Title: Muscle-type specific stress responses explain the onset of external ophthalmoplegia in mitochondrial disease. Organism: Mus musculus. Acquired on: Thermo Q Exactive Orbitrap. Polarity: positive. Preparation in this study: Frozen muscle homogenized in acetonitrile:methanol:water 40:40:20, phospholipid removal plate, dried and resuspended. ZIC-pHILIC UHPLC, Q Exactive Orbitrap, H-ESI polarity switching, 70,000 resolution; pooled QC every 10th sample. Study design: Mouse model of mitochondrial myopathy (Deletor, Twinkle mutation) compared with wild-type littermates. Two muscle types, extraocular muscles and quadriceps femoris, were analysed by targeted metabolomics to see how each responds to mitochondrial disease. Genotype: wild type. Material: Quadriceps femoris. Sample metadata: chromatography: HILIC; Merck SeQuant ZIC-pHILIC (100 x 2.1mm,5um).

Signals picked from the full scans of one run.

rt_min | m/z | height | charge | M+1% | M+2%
5.83 | 128.959 | 9.4e4 | - | - | -
5.85 | 85.028 | 2.3e5 | - | - | -
5.85 | 135.003 | 2.1e5 | - | - | -
5.85 | 146.926 | 9.9e4 | - | - | -
5.87 | 138.043 | 2.4e6 | - | - | -
5.87 | 250.892 | 1.6e5 | - | - | -
5.87 | 331.209 | 1.4e5 | - | - | -
5.89 | 472.175 | 1.1e5 | - | - | -
5.89 | 168.066 | 1.1e5 | - | - | -
5.90 | 59.061 | 1.0e6 | - | - | -
5.90 | 88.076 | 8.1e5 | - | - | -
5.90 | 78.956 | 5.8e5 | - | - | -
5.90 | 69.045 | 3.9e5 | - | - | -
5.90 | 372.186 | 3.4e5 | - | - | -
5.90 | 84.064 | 3.3e5 | - | - | -
5.90 | 116.107 | 3.0e5 | - | - | -
5.90 | 95.060 | 2.5e5 | - | - | -
5.90 | 156.985 | 2.2e5 | - | - | -
5.90 | 151.097 | 1.7e5 | - | - | -
5.90 | 89.071 | 1.7e5 | - | - | -
5.90 | 370.956 | 1.7e5 | - | - | -
5.90 | 229.063 | 1.6e5 | - | - | -
5.90 | 59.049 | 1.6e5 | - | - | -
5.90 | 84.911 | 1.6e5 | - | - | -
5.90 | 144.138 | 1.5e5 | - | - | -
5.90 | 146.027 | 1.5e5 | - | - | -
5.90 | 329.005 | 1.4e5 | - | - | -
5.92 | 56.050 | 2.8e5 | - | - | -
5.92 | 384.295 | 1.9e5 | - | - | -
5.92 | 101.071 | 1.4e5 | - | - | -
5.92 | 228.232 | 1.3e5 | - | - | -
5.94 | 255.140 | 3.5e5 | - | - | -
5.94 | 250.105 | 3.2e5 | - | - | -
5.94 | 327.008 | 2.5e5 | - | - | -
5.94 | 308.956 | 2.1e5 | - | - | -
5.94 | 126.055 | 1.8e5 | - | - | -
5.94 | 114.091 | 1.7e5 | - | - | -
5.94 | 174.113 | 1.7e5 | - | - | -
5.94 | 128.071 | 1.5e5 | - | - | -
5.94 | 217.068 | 1.5e5 | - | - | -
